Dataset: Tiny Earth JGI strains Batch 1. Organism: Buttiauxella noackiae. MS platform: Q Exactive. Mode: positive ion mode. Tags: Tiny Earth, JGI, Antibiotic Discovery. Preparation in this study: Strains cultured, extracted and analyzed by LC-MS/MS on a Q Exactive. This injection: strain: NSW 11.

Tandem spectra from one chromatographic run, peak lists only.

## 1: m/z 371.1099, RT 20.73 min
<peaks>
57.0720  37
58.0673  13
70.0675  100
71.0879  23
72.0832  38
73.0492  24
84.0833  15
85.1037  13
86.0990  37
91.0569  49
91.0600  29
93.0393  44
98.9781  79
110.0742  15
116.0736  19
116.9889  31
120.0839  28
129.1055  14
149.0269  13
229.1600  16
274.9816  23
285.0161  18
313.2121  19
323.2327  20
332.3385  15
341.2440  24
355.0777  16
365.1521  38
</peaks>

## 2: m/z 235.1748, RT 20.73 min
<peaks>
57.0720  20
69.0722  6
70.0675  22
71.0879  10
72.0832  8
73.0492  6
74.9333  6
81.0724  6
83.0881  6
85.1037  6
86.0990  8
91.0569  12
91.0600  5
95.0883  6
97.1039  5
98.9781  100
102.9710  6
103.0782  7
109.1041  5
116.0736  5
116.9889  46
120.0838  7
132.9615  6
134.9998  12
149.0269  18
221.1224  5
230.2532  7
235.1746  17
</peaks>

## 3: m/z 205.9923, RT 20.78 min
<peaks>
57.0719  4
70.0674  5
98.9780  100
102.9709  3
104.9661  12
116.9888  50
119.0219  3
131.0047  5
131.9645  6
132.9614  23
133.0377  3
134.9996  11
146.9773  8
149.0156  4
149.0267  4
149.9754  4
150.9723  12
164.9882  4
177.0111  3
</peaks>

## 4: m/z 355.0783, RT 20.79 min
<peaks>
57.0720  37
58.0673  22
70.0675  100
71.0879  22
72.0832  41
73.0492  33
84.0833  15
86.0990  37
89.0624  20
91.0569  74
91.0600  28
93.0393  37
98.9781  87
98.9869  15
103.0782  18
105.0727  15
110.0742  14
116.0736  17
116.9890  37
120.0839  25
129.1055  15
149.0269  15
229.1602  14
274.9816  21
285.0162  18
332.3386  20
341.2441  16
355.0778  15
</peaks>

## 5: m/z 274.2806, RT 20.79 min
<peaks>
57.0720  59
69.0722  16
70.0675  47
71.0879  23
72.0831  19
73.0492  24
81.0723  16
83.0880  16
85.1037  14
86.0990  18
91.0568  24
91.0600  18
93.0393  21
95.0882  19
97.1039  13
98.9781  100
98.9869  14
103.0782  27
105.0727  11
109.1041  14
116.0736  11
116.9889  37
119.0886  15
120.0838  18
149.0269  29
221.1223  11
235.1746  46
256.9703  15
</peaks>

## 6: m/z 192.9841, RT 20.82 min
<peaks>
56.9668  3
98.9778  100
102.9707  3
104.9659  9
116.9886  52
131.0045  4
132.9611  15
134.9994  10
146.9771  6
150.9720  7
</peaks>

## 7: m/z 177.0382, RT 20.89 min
<peaks>
72.9392  3
90.9500  4
98.9777  100
102.9706  3
104.9658  19
116.9885  44
119.0215  5
122.9765  3
132.9610  30
134.9992  7
146.9768  7
149.0263  4
150.9718  13
</peaks>

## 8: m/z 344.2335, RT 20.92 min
<peaks>
57.0721  30
70.0675  100
71.0879  20
72.0832  43
73.0492  17
84.0834  14
86.0990  41
89.0624  17
91.0570  14
91.0601  19
93.0394  18
98.9782  83
103.0782  24
105.0728  19
110.0743  16
116.0737  25
116.9890  32
120.0839  28
129.1055  16
133.0893  15
149.0270  13
229.1601  32
230.1190  28
244.1350  13
245.1189  13
274.9816  15
290.9543  16
332.3389  33
</peaks>

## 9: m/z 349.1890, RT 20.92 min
<peaks>
57.0720  29
69.0471  11
70.0675  100
71.0880  17
72.0832  35
84.0834  10
85.1038  10
86.0990  32
89.0624  34
91.0569  26
91.0601  11
93.0394  11
98.9781  45
103.0782  15
105.0728  23
110.0742  10
116.0737  16
116.9890  18
119.0887  12
120.0839  21
133.0892  23
136.0790  10
229.1601  27
230.1190  18
244.1350  10
274.9819  11
290.9543  11
344.1893  14
</peaks>

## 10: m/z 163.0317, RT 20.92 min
<peaks>
56.9667  4
90.9501  3
98.9778  100
101.0108  3
102.9706  4
104.9658  17
116.9885  36
119.0216  4
132.9610  24
134.9993  4
146.9769  7
149.0264  3
150.9719  8
158.9997  3
</peaks>

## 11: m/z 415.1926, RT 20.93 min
<peaks>
57.0720  11
70.0675  100
71.0879  7
72.0832  35
73.0492  12
84.0470  10
84.0833  14
86.0990  31
91.0569  9
91.0601  15
98.9781  14
104.0558  8
105.0728  7
110.0743  16
116.0737  15
120.0839  23
129.1055  13
136.0652  8
229.1601  14
230.1190  11
244.1349  8
245.1192  8
285.0164  8
344.1895  8
383.1647  10
387.1603  13
401.1762  31
405.1710  10
</peaks>

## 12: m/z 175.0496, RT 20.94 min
<peaks>
90.9500  5
98.9777  100
102.9705  4
104.9657  21
116.9884  50
119.0214  5
122.9765  4
132.9609  36
134.9991  10
146.9768  10
149.0262  5
150.9718  19
158.9995  3
163.0213  5
164.9877  5
</peaks>

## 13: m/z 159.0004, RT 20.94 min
<peaks>
56.9667  5
90.9500  3
98.9777  100
101.0107  3
102.9705  4
104.9657  15
116.9884  27
132.9609  23
146.9767  6
150.9717  5
158.9995  4
</peaks>

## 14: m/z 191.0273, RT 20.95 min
<peaks>
70.0673  4
90.9502  4
98.9779  100
102.9708  4
104.9660  20
116.9887  48
119.0218  4
132.9612  43
134.9995  8
146.9771  10
149.0266  4
150.9722  21
163.0217  9
164.9881  5
</peaks>

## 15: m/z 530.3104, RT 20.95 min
<peaks>
57.0720  5
70.0675  100
72.0831  30
84.0469  8
84.0833  10
86.0990  30
89.0623  12
104.0556  5
105.0727  8
110.0742  12
116.0736  10
120.0838  19
129.1054  9
133.0892  10
136.0789  7
183.1537  7
226.1238  5
227.1078  6
229.1600  24
230.1189  18
244.1347  9
245.1189  12
344.1892  15
387.1598  8
401.1758  15
405.1707  7
419.1867  10
473.2860  6
</peaks>

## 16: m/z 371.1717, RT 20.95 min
<peaks>
57.0720  22
70.0675  100
71.0879  15
72.0832  36
73.0492  15
84.0834  13
86.0990  35
89.0624  14
91.0569  20
91.0601  16
93.0394  16
98.9781  35
98.9869  12
103.0782  14
105.0727  12
110.0742  15
116.0737  17
116.9890  12
120.0839  24
129.1055  13
149.0270  11
229.1600  25
230.1190  21
244.1349  10
245.1190  11
285.0163  10
332.3388  13
344.1893  13
</peaks>

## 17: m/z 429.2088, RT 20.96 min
<peaks>
57.0720  15
70.0675  100
71.0879  9
72.0832  34
84.0833  10
86.0990  32
89.0623  19
91.0569  12
105.0727  16
110.0742  10
116.0736  14
119.0886  9
120.0839  20
129.1054  9
133.0892  17
136.0790  10
229.1600  34
230.1189  25
244.1347  10
245.1189  14
344.1893  15
373.1442  10
383.1642  11
387.1601  25
391.1549  12
401.1759  35
405.1709  17
419.1871  12
</peaks>

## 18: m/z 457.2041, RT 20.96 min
<peaks>
57.0720  8
70.0675  100
72.0832  34
84.0470  9
84.0833  14
86.0990  32
91.0569  13
98.9781  10
98.9869  6
104.0557  7
105.0727  7
110.0742  14
116.0736  12
120.0839  22
129.1055  14
136.0651  7
229.1601  17
230.1189  13
244.1348  8
245.1188  7
344.1894  10
383.1645  10
387.1600  20
401.1761  36
402.1794  7
405.1707  15
417.1488  9
419.1869  14
</peaks>

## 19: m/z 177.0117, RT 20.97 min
<peaks>
72.9392  4
90.9500  5
98.9777  100
101.0107  4
102.9705  4
104.9657  25
116.9884  38
119.0215  5
132.9609  40
134.9992  5
146.9768  10
149.0263  4
150.9718  17
158.9996  3
163.0213  8
164.9877  4
</peaks>

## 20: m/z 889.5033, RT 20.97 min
<peaks>
70.0675  100
72.0832  13
84.0469  7
84.0833  6
86.0990  20
101.0738  5
110.0742  6
115.0896  5
120.0839  13
126.0582  5
129.1055  5
136.0790  6
155.0852  7
169.1376  5
183.1537  7
197.1332  5
199.1125  6
217.1387  9
226.1239  8
227.1080  7
229.1600  11
230.1188  4
245.1191  5
245.1343  6
344.1893  5
357.1550  5
371.1710  7
383.2378  4
</peaks>

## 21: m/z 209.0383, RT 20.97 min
<peaks>
57.0720  9
70.0674  14
72.0831  5
72.9394  6
86.0989  5
90.9503  8
91.0568  5
98.9780  97
104.9661  43
116.0735  5
116.9888  51
119.0219  8
122.9769  8
130.9660  5
131.9645  6
132.9614  100
133.0377  5
134.9996  10
135.0264  6
146.9773  23
149.0268  10
150.9723  54
163.0219  26
163.9805  5
164.9883  13
181.0329  11
191.9759  21
205.9923  8
</peaks>

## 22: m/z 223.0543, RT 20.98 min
<peaks>
57.0720  25
69.0470  8
70.0674  27
71.0878  13
72.0831  10
81.0723  8
83.0880  9
85.1037  8
86.0989  12
91.0568  11
95.0882  10
97.1038  8
98.9780  100
103.0781  12
105.0726  10
109.1040  9
116.0735  11
116.9889  52
119.0885  8
132.9614  53
134.9997  11
149.0268  18
150.9723  28
163.0219  11
191.9760  22
199.0776  7
205.9924  13
221.1222  13
</peaks>

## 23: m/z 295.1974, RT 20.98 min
<peaks>
57.0720  45
70.0675  74
71.0879  20
72.0832  27
73.0492  14
85.1037  11
86.0990  30
91.0569  12
91.0601  11
93.0394  12
95.0883  12
98.9781  100
98.9870  13
103.0782  30
104.9951  12
116.0736  22
116.9890  40
119.0886  13
120.0839  19
149.0269  17
221.1226  11
229.1600  24
230.1189  20
235.1747  27
272.9431  13
274.9816  22
277.1862  28
290.9540  20
</peaks>

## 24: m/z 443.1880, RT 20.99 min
<peaks>
57.0720  10
70.0675  100
71.0879  6
72.0832  35
84.0469  6
84.0833  6
86.0990  32
89.0623  16
91.0569  7
105.0727  11
110.0741  6
116.0736  12
120.0839  15
133.0892  13
136.0790  11
155.0852  6
173.1325  6
183.1536  7
217.1387  6
229.1600  34
230.1189  18
244.1348  8
245.1189  9
344.1891  12
383.1647  6
387.1596  11
401.1758  17
419.1869  6
</peaks>

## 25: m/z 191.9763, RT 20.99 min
<peaks>
70.0673  4
90.9501  3
98.9778  100
102.9707  3
104.9659  18
116.9886  46
132.9611  40
134.9994  8
135.0261  3
146.9770  10
149.0265  3
150.9720  18
163.0215  12
164.9880  4
181.0325  3
191.9755  7
</peaks>

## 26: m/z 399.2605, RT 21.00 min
<peaks>
57.0720  14
70.0675  100
71.0879  8
72.0832  34
73.0492  17
84.0470  8
84.0833  12
86.0990  35
89.0624  9
91.0570  9
91.0601  20
93.0394  15
98.9781  19
98.9869  10
103.0782  10
105.0728  8
110.0743  13
116.0737  19
120.0839  23
129.1055  11
229.1601  30
230.1189  22
244.1348  10
245.1190  9
285.0162  10
344.1895  13
355.0780  9
387.1601  11
</peaks>

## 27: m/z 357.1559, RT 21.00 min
<peaks>
57.0719  16
58.0672  8
69.0469  6
69.0721  6
70.0673  100
71.0877  9
72.0830  37
85.1036  6
86.0988  32
87.0465  8
89.0621  33
91.0567  21
95.0880  6
98.9779  8
105.0725  19
116.0734  10
119.0884  8
120.0836  12
121.0676  6
133.0889  17
136.0787  10
155.0848  6
229.1595  26
230.1183  10
230.2527  6
240.2372  6
245.1184  6
344.1883  6
</peaks>

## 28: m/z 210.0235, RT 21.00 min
<peaks>
57.0720  16
70.0674  18
71.0878  7
72.0831  7
72.9394  8
81.0723  6
83.0880  6
86.0989  8
90.9503  9
91.0569  7
98.9780  100
104.9661  34
116.0735  6
116.9889  47
119.0219  8
122.9770  6
130.9661  6
132.9614  98
134.9996  10
135.0264  6
146.9773  20
149.0268  12
150.9724  48
163.0219  24
164.9883  9
181.0328  9
191.9759  17
205.9924  6
</peaks>

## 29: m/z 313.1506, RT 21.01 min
<peaks>
57.0720  37
70.0675  71
71.0879  15
72.0832  26
73.0492  16
86.0990  27
91.0569  13
91.0601  16
93.0393  14
98.9781  100
98.9869  13
103.0782  21
104.9951  17
110.0742  12
116.0737  18
116.9890  38
120.0839  18
149.0269  19
229.1600  15
230.1188  14
235.1236  11
235.1747  34
272.9432  11
274.9815  21
277.1862  31
285.0162  13
290.9541  24
299.0685  11
</peaks>

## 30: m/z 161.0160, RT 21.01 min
<peaks>
56.9667  4
98.9777  100
101.0107  4
104.9657  11
116.9884  24
132.9609  19
146.9767  6
158.9995  5
</peaks>

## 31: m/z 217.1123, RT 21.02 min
<peaks>
57.0719  39
58.0671  24
69.0469  16
69.0720  12
70.0673  44
71.0877  19
72.0830  17
81.0722  17
83.0879  18
85.1035  12
86.0988  19
89.0621  19
91.0567  15
95.0880  22
97.1037  12
98.9779  100
105.0725  21
109.1038  16
116.0734  18
116.9887  45
119.0883  22
132.9612  45
133.0889  13
149.0266  14
150.9721  22
163.0217  11
191.9757  15
200.2416  15
</peaks>

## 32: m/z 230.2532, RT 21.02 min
<peaks>
57.0719  62
58.0672  37
69.0721  19
70.0674  71
71.0878  30
72.0830  26
81.0723  26
83.0880  28
85.1036  18
86.0989  30
89.0622  24
91.0568  24
95.0881  32
97.1038  19
98.9780  100
105.0726  26
109.1039  23
116.0735  28
116.9888  49
119.0884  30
132.9613  61
133.0890  19
149.0267  24
150.9723  30
191.9759  33
200.2418  29
221.1221  28
230.2529  99
</peaks>

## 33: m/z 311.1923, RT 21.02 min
<peaks>
57.0720  59
69.0722  16
70.0674  100
71.0879  25
72.0831  42
81.0723  21
83.0880  19
85.1037  16
86.0989  41
89.0623  34
91.0568  23
95.0882  23
98.9780  29
105.0726  31
109.1040  18
116.0735  32
119.0885  37
120.0838  19
133.0891  27
229.1598  54
230.1188  38
230.2531  19
235.1745  21
240.2376  23
245.1187  20
274.2802  38
277.1860  25
290.2753  24
</peaks>

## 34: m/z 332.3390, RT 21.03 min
<peaks>
57.0720  42
69.0722  11
70.0674  100
71.0878  18
72.0831  39
81.0723  14
83.0880  14
86.0990  34
89.0623  33
91.0568  19
95.0882  14
98.9780  22
98.9869  17
105.0727  29
109.1040  11
116.0735  25
119.0885  32
120.0838  15
133.0891  31
136.0789  10
177.1164  12
199.0776  14
229.1599  45
230.1188  28
230.2531  11
240.2376  13
245.1187  13
332.3384  11
</peaks>

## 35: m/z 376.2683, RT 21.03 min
<peaks>
57.0720  29
69.0471  11
70.0675  100
71.0879  13
72.0831  36
73.0492  8
83.0881  8
85.1037  8
86.0990  32
87.0466  8
89.0623  37
91.0568  19
98.9781  12
98.9869  18
105.0727  28
116.0736  19
119.0886  27
120.0839  14
133.0892  27
136.0789  10
177.1163  9
229.1599  34
230.1188  22
230.2532  9
244.1347  9
245.1187  12
344.1889  13
376.2673  11
</peaks>

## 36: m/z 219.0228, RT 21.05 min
<peaks>
57.0719  34
58.0672  17
69.0721  12
70.0674  35
71.0878  15
72.0830  12
81.0723  15
83.0879  15
86.0989  14
89.0622  10
91.0568  18
95.0881  18
97.1038  10
98.9780  100
105.0725  11
109.1039  13
116.0735  10
116.9888  48
119.0884  15
121.1041  9
132.9613  71
134.9996  10
149.0267  20
149.0631  10
150.9723  39
163.0218  21
191.9758  37
205.9923  12
</peaks>

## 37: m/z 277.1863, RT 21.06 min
<peaks>
57.0720  76
69.0722  23
70.0674  100
71.0878  26
72.0831  37
81.0723  25
83.0880  25
86.0989  37
89.0623  30
91.0568  28
95.0882  29
98.9780  41
98.9868  19
103.0781  21
105.0726  27
109.1040  21
116.0736  29
119.0885  34
120.0838  24
133.0891  22
149.0268  19
221.1223  22
229.1599  42
230.1188  35
235.1746  41
240.2376  19
274.2802  25
277.1860  33
</peaks>

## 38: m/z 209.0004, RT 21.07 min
<peaks>
57.0719  16
70.0673  16
71.0877  6
81.0722  7
83.0879  7
86.0988  6
90.9502  8
91.0568  10
95.0881  8
98.9779  85
104.9660  35
105.0725  6
109.1039  6
116.9887  39
119.0218  6
119.0883  6
121.0105  6
132.9613  100
134.9995  8
135.0263  8
146.9772  18
149.0267  14
150.9722  48
163.0217  37
164.9881  10
181.0327  13
191.9758  26
205.9922  7
</peaks>

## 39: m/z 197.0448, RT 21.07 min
<peaks>
57.0718  7
70.0673  7
71.0877  4
72.9393  3
81.0722  3
83.0878  4
90.9501  5
91.0567  5
95.0880  4
98.9778  100
102.9707  4
104.9659  23
109.1038  3
116.9886  45
119.0217  4
121.0104  3
130.9658  4
132.9612  59
134.9994  7
135.0262  6
146.9771  12
149.0265  6
150.9720  27
163.0216  24
163.9801  3
164.9880  5
181.0326  6
191.9756  14
</peaks>

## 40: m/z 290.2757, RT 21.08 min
<peaks>
57.0720  69
69.0722  18
70.0675  100
71.0879  25
72.0831  35
81.0724  21
83.0880  22
86.0990  36
89.0623  28
91.0568  23
95.0882  22
98.9781  47
98.9869  20
103.0782  18
105.0727  28
109.1041  18
116.0736  31
116.9889  17
119.0886  29
120.0838  22
133.0891  23
221.1223  18
229.1599  52
230.1189  39
235.1746  27
245.1188  17
274.2802  20
277.1860  32
</peaks>

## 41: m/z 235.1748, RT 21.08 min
<peaks>
57.0720  60
58.0672  20
70.0674  100
71.0878  24
72.0831  39
81.0723  24
83.0880  24
86.0989  39
91.0568  23
95.0882  28
98.9780  56
105.0726  22
109.1040  22
116.0735  37
116.9889  24
119.0885  24
120.0838  24
132.9614  85
149.0268  29
150.9723  40
163.0219  28
191.9760  47
205.9924  22
221.1222  26
229.1598  79
230.1187  58
230.2530  52
235.1744  32
</peaks>

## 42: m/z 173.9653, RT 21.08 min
<peaks>
72.9391  4
90.9499  5
98.9776  100
101.0106  5
102.9704  4
104.9656  24
114.9501  4
116.9883  29
119.0214  4
132.9608  46
135.0258  5
146.9767  11
149.0262  4
150.9717  14
158.9994  5
163.0212  15
</peaks>

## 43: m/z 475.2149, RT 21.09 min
<peaks>
57.0720  9
70.0675  100
72.0832  27
86.0990  27
89.0623  23
91.0569  7
98.9869  7
105.0727  13
110.0742  7
116.0736  13
119.0886  10
120.0839  15
133.0892  15
136.0789  9
155.0851  7
177.1164  6
183.1536  7
217.1386  7
227.1080  7
229.1600  35
230.1189  23
230.2532  8
244.1347  9
245.1188  12
344.1893  18
387.1600  11
401.1758  15
473.2863  10
</peaks>

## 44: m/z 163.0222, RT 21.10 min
<peaks>
72.9391  3
90.9499  5
98.9776  100
101.0106  4
102.9704  4
104.9656  20
116.9883  24
132.9608  40
135.0258  4
146.9766  10
149.0261  3
150.9716  8
158.9994  6
163.0211  13
</peaks>

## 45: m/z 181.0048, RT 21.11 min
<peaks>
70.0672  4
90.9500  5
98.9777  100
101.0108  3
102.9706  4
104.9658  22
116.9885  38
119.0215  4
132.9610  47
134.9993  5
135.0260  5
146.9769  10
149.0264  6
150.9719  21
161.0993  3
163.0214  18
164.9878  3
174.9725  3
</peaks>

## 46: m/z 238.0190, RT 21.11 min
<peaks>
57.0720  74
58.0672  29
69.0722  24
70.0674  100
71.0878  29
72.0831  32
81.0723  26
83.0880  28
86.0989  40
91.0568  29
95.0882  33
98.9781  51
103.0781  24
105.0726  25
109.1040  25
116.0736  31
119.0886  23
120.0838  21
132.9615  81
149.0269  33
150.9724  37
163.0220  24
191.9760  46
221.1223  27
229.1598  44
230.1188  34
230.2530  71
235.1746  38
</peaks>

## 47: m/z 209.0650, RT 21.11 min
<peaks>
57.0719  12
70.0673  15
72.0830  6
83.0879  6
86.0988  7
90.9502  8
91.0567  7
95.0881  7
98.9779  70
104.9660  32
116.0734  7
116.9887  34
119.0217  6
121.0105  7
130.9659  6
132.9612  100
134.9995  6
135.0262  9
145.0007  7
146.9772  19
149.0266  11
149.9643  7
150.9721  52
163.0217  47
164.9881  9
181.0327  17
191.9757  32
205.9921  7
</peaks>

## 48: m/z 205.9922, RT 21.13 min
<peaks>
57.0719  11
70.0673  12
83.0879  6
90.9501  8
91.0567  7
95.0880  6
98.9779  85
104.9659  27
109.1038  6
116.9887  44
119.0217  6
121.0104  6
130.9659  6
132.9612  100
134.9994  6
135.0262  8
145.0006  7
146.9771  17
149.0266  10
149.9642  7
150.9721  51
163.0216  44
163.9801  7
164.9880  8
173.9647  6
181.0326  16
191.9756  37
205.9920  7
</peaks>

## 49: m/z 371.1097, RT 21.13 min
<peaks>
57.0720  27
70.0675  100
71.0879  13
72.0831  34
73.0492  13
86.0990  32
89.0623  33
91.0569  20
91.0600  13
93.0393  10
98.9781  20
98.9869  21
103.0782  10
105.0727  24
116.0736  20
119.0886  24
120.0839  17
133.0892  27
136.0789  10
177.1164  10
229.1600  40
230.1189  27
230.2531  11
240.2378  12
244.1348  11
245.1188  22
332.3388  11
344.1892  28
</peaks>

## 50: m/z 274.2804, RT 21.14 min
<peaks>
57.0720  95
58.0673  37
69.0722  26
70.0675  100
71.0879  38
72.0831  41
81.0723  32
83.0880  31
85.1037  23
86.0990  39
89.0623  40
91.0569  32
95.0882  37
98.9781  46
105.0727  36
109.1041  27
116.0736  33
119.0886  33
120.0838  26
133.0891  33
149.0269  24
221.1224  24
229.1599  46
230.1188  32
230.2531  39
235.1746  43
240.2376  26
274.2803  41
</peaks>

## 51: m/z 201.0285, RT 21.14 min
<peaks>
57.0718  8
70.0673  9
90.9501  8
91.0567  5
98.9778  73
102.9707  5
104.9659  32
116.9886  36
119.0217  6
121.0104  6
130.9658  6
132.9611  100
134.9614  5
134.9994  6
135.0261  10
145.0006  8
146.9770  19
149.0265  8
149.9642  6
150.9720  49
153.0370  5
163.0216  40
163.9801  6
164.9880  9
173.9647  6
181.0325  14
187.0121  5
191.9756  34
</peaks>
